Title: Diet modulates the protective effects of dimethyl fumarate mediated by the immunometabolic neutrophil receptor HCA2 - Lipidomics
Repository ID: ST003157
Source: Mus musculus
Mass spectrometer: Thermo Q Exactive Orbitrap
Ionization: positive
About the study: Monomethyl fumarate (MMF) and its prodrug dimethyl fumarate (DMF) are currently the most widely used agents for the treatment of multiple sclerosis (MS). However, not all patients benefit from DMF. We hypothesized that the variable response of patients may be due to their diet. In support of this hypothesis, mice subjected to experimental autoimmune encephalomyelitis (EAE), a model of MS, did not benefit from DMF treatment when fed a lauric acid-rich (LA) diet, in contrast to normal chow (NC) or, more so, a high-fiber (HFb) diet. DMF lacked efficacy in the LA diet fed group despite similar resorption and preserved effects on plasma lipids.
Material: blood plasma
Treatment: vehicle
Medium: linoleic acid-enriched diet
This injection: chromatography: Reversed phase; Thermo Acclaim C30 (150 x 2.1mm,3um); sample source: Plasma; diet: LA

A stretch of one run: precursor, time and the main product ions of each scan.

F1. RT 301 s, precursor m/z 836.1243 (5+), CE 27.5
strong (>30%): 309.2800
medium (5-30%): 3474.4343 310.2820 508.3823 2331.7407 2927.0273 1760.6554 1072.5636 1164.2714 615.2359

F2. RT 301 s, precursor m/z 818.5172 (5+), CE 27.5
strong (>30%): 309.2797
medium (5-30%): 310.2819 3258.1387 283.2654 650.3299 2377.5718 508.4472 1592.9364 465.2561 703.7722

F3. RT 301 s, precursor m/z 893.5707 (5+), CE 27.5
strong (>30%): 309.2794
medium (5-30%): 310.2837 2830.8240 508.4108 1229.2244

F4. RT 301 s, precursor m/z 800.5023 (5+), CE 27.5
strong (>30%): 309.2789 310.2838
medium (5-30%): 1840.3053 1343.4292 797.5885 422.6935 313.7477 328.9787

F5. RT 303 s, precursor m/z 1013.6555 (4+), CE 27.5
strong (>30%): 309.2794
medium (5-30%): 310.2843 2936.7004 307.2631 665.4038 855.9265 499.1213 513.2691 625.6515

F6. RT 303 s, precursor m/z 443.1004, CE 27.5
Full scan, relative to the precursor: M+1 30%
strong (>30%): 443.1040
medium (5-30%): 91.9541 91.9482
weak (<5%): 71.0488 247.2330 141.1771 50.8980 56.0425

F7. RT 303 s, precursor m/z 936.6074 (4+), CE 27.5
strong (>30%): 309.2793
medium (5-30%): 310.2839 3510.7334 1307.5212 637.4142 1345.3408 599.3384 307.2656 1164.8286 487.1921

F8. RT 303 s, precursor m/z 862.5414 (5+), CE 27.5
strong (>30%): 309.2800
medium (5-30%): 862.5427 310.2814 508.3985 3956.4724 1821.8651 515.7894 319.6253

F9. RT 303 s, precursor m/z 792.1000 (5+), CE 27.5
strong (>30%): 309.2803
medium (5-30%): 3152.8066 642.6597 1024.3070 1876.5244 947.2700 508.4095 514.0555 316.1880 472.4317

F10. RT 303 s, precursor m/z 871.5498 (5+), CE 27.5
strong (>30%): 309.2798
medium (5-30%): 310.2828 545.7651 473.9199 404.5782 335.5213

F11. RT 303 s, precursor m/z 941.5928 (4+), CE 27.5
strong (>30%): 309.2798
medium (5-30%): 310.2847 2727.6477 3452.4897 2644.2861 283.2638 614.0722 827.9736 393.1132 261.4726

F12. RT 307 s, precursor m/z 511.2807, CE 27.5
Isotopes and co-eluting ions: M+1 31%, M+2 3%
strong (>30%): 142.9390
medium (5-30%): 91.9516 115.8489 299.2975
weak (<5%): 59.0208 51.0630

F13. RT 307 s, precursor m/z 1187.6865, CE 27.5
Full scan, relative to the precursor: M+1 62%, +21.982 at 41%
strong (>30%): 204.0874 186.0768 366.1395 144.0663 126.0554
medium (5-30%): 138.0555 91.9497 168.0661 86.9972 272.0601

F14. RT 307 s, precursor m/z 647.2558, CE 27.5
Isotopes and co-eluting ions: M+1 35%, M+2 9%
strong (>30%): 164.9211 232.9086
medium (5-30%): 184.0738 142.9389 185.0780
weak (<5%): 91.9526 542.6638 384.1679 288.2478 143.1272

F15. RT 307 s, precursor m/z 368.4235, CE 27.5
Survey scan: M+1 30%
strong (>30%): 368.4263
weak (<5%): 91.9539 91.9488 149.4823 122.5270 52.4051

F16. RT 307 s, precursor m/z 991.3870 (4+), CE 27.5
strong (>30%): 309.2796
medium (5-30%): 310.2837 307.2639 2460.4978 2856.9622 1909.2715 1568.7401 980.5023 508.3590 502.6991

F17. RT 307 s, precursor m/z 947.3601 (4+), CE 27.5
strong (>30%): 309.2791
medium (5-30%): 310.2837 307.2645 2100.2319 531.9067 378.8604 402.9858 461.1733

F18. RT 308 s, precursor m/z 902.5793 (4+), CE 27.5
strong (>30%): 309.2799
medium (5-30%): 603.5402 2299.6975 1475.4606 2205.0366 1838.4143 310.2840 523.3875 425.5882 262.3712

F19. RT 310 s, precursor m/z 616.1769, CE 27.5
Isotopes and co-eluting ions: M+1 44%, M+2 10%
strong (>30%): 616.1769 91.9499
medium (5-30%): 557.1666 140.8694 68.8941

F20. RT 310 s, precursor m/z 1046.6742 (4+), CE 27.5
strong (>30%): 309.2794
medium (5-30%): 310.2843 2744.4917 993.3360 762.4780 508.2670 579.4238 410.5106 330.9406

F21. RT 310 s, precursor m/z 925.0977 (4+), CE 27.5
strong (>30%): 309.2791
medium (5-30%): 310.2826 1992.8098 2215.2866 957.0664 2224.0264 311.5466 1142.4183 307.2638 383.5869

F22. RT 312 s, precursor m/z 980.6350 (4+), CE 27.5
strong (>30%): 309.2796
medium (5-30%): 310.2845 1426.8169 1055.2336 771.4414 283.1773 792.2501 863.5410 470.9641 368.3495

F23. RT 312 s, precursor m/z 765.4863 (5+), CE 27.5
strong (>30%): 309.2788 508.2941 539.7414 288.5082

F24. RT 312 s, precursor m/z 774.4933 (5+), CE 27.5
strong (>30%): 309.2806
medium (5-30%): 3598.7734 310.2816 3480.5676 790.1094 590.4935 432.1096 343.6770 514.1080 285.4138

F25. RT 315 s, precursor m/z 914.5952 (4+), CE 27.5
strong (>30%): 309.2797
medium (5-30%): 310.2831 1560.1395 1285.1110 1686.7455 1462.0173 527.7642 1196.0247 774.3184 542.3665

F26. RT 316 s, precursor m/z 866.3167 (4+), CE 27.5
strong (>30%): 309.2794
medium (5-30%): 1296.1044 283.2641 1021.7999 307.2656 310.2844 799.4849 677.3091 789.7942 395.9649

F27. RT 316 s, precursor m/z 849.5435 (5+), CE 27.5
strong (>30%): 309.2796
medium (5-30%): 310.2826 2206.7317 680.0605 575.9230 801.5491 315.9289 305.8323

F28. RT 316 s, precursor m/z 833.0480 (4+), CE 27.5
strong (>30%): 309.2798
medium (5-30%): 310.2835 3128.3979 611.9792 987.1985 1185.8123 550.7349 307.2678 247.6262

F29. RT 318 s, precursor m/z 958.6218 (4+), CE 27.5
strong (>30%): 309.2799
medium (5-30%): 310.2841 371.2283 1583.9899 283.2642 463.3237 307.2641
weak (<5%): 508.4502 283.1750

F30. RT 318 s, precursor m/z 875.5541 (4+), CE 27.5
strong (>30%): 309.2796
medium (5-30%): 2964.3149 283.2660 310.2861 815.1743 1692.7521 412.7680 250.2341

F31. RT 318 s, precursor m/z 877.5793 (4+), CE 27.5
strong (>30%): 309.2796
medium (5-30%): 310.2837 3371.7466 1179.7739 701.2695 1424.9128 1017.2599 718.5600 307.2662 304.9427

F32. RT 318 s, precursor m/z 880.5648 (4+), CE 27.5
strong (>30%): 309.2797
medium (5-30%): 1762.7599 2140.6819 1590.7233 918.2678 2780.1848 1553.8113 456.7305 310.2801 482.9492

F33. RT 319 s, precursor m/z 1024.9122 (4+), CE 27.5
strong (>30%): 309.2797
medium (5-30%): 310.2828 1561.3195 1040.5894 694.0420 744.2601 492.7910 457.0077 485.8200 357.5285

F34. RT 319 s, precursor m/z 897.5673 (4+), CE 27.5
strong (>30%): 309.2792
medium (5-30%): 1065.6713 717.2852 433.8925 310.2838 261.2494

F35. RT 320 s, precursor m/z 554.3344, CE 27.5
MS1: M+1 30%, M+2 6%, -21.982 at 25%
strong (>30%): 185.9912 554.3351 91.9493
medium (5-30%): 142.9389 167.9803 124.9377 508.2726 537.4913 470.7789 93.9128

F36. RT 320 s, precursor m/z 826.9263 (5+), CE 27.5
strong (>30%): 309.2798 310.2818
medium (5-30%): 3797.4800 283.2643 1716.6400 781.8770 441.2477 283.0941

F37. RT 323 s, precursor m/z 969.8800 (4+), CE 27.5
strong (>30%): 309.2794
medium (5-30%): 310.2828 283.1750 371.2300
weak (<5%): 399.2658 347.1856 407.5766 282.3593

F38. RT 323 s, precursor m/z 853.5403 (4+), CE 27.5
strong (>30%): 309.2793
medium (5-30%): 2862.8167 310.2833 283.2640 2373.2300 2150.0508 2184.5562 924.2679 1475.5685 1167.0093

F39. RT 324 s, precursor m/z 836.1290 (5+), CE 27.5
strong (>30%): 309.2794
medium (5-30%): 1472.2340 310.2845 1195.3610 1596.0938 1787.5245 1945.7104 902.9304 726.8912 312.5866

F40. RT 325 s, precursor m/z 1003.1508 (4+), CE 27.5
strong (>30%): 309.2797
medium (5-30%): 310.2837 508.5219 1393.5529 1711.1157 283.1766 679.5161 464.5354
weak (<5%): 927.6597 852.1223

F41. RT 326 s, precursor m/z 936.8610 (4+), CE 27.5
strong (>30%): 309.2797
medium (5-30%): 310.2839 508.3680 2540.8418 1536.5321 428.8586 522.2526 442.4283 321.1463
weak (<5%): 303.1550

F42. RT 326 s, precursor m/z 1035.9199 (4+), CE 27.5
strong (>30%): 309.2799
medium (5-30%): 310.2834 3234.4155 484.1516 720.7744 735.6659 960.0912 359.9074

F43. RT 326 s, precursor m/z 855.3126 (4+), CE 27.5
strong (>30%): 309.2794
medium (5-30%): 310.2825 1667.8223 307.2639
weak (<5%): 256.6612

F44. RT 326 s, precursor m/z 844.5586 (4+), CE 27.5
strong (>30%): 309.2798
medium (5-30%): 310.2826 661.4761 307.2644 785.4808 797.4874 1018.4284
weak (<5%): 296.0034 484.6813 452.3184

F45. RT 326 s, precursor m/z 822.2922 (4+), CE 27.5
strong (>30%): 309.2796
medium (5-30%): 763.4893 639.4966 310.2832 307.2643 309.3109 508.4176 481.0483 1989.7496 2547.9099

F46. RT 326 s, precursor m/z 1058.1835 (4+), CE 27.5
strong (>30%): 309.2794
medium (5-30%): 310.2832 3675.1641 3586.1648 1326.9160 1115.5378 1249.6682 543.6613 661.1340 352.3482

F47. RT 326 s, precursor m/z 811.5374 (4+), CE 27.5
strong (>30%): 309.2794
medium (5-30%): 310.2829 307.2651 2200.5261 825.6702 308.2693 593.1056 350.7528 277.1854
weak (<5%): 230.8835

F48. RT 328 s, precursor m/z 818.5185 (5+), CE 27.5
strong (>30%): 309.2792
medium (5-30%): 1592.7489 3874.4375 1478.8414 800.5842 310.2857 2331.1262 508.3606 2869.4624 1297.8135

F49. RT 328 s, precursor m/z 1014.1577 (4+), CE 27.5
strong (>30%): 309.2794
medium (5-30%): 310.2839 1590.6088 400.5949 283.1784 528.3055 331.1829

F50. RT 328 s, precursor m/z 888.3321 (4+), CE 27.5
strong (>30%): 309.2798
medium (5-30%): 310.2839 2397.5867 1587.7969 3373.5930 2666.4333 2651.0874 243.1223 461.4551 393.7841

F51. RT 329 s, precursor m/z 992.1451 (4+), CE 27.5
strong (>30%): 309.2797
medium (5-30%): 310.2836 327.2026 2524.3794 1597.5439 1014.4908 283.1787 587.1666 685.8268
weak (<5%): 353.9260

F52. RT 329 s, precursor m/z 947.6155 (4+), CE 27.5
strong (>30%): 309.2797
medium (5-30%): 310.2832 371.2289 1118.2450 3120.4736 327.2019 1535.2035 1142.0962 508.4488 1109.8723

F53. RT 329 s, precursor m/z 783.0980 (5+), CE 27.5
strong (>30%): 309.2798 283.2644
medium (5-30%): 2731.8438 2838.6343 310.2840 861.6387 431.3686 288.3079

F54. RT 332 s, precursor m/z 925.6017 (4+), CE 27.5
strong (>30%): 309.2797
medium (5-30%): 310.2834 893.9503 544.8343 413.0030 447.7731 508.5114

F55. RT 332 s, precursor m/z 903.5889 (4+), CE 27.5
strong (>30%): 309.2796
medium (5-30%): 310.2825 2462.0425 327.2017 2331.1033 1097.2957 511.0989 458.3742

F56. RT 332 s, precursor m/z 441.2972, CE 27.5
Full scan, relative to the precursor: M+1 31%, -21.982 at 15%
strong (>30%): 441.2997 91.9492
medium (5-30%): 91.9556 145.1088 85.0822

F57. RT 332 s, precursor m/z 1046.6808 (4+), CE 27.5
strong (>30%): 309.2794
medium (5-30%): 3397.6951 310.2844 1151.9175 1468.2679 1052.2063 487.7466 1038.6466

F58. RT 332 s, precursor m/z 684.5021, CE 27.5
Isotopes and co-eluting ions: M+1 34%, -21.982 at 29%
strong (>30%): 684.5038
medium (5-30%): 91.9539 91.9478 76.0554
weak (<5%): 302.0922 679.1328 453.0443 465.1805 513.5224

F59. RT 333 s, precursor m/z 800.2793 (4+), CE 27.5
strong (>30%): 309.2796
medium (5-30%): 310.2820 307.2646 1206.0438 283.2619 758.2272 671.6648 257.5944 257.0045

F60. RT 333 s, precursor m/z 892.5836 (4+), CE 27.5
strong (>30%): 309.2805
medium (5-30%): 310.2837 3254.7373 1721.2643 283.2651 508.4263
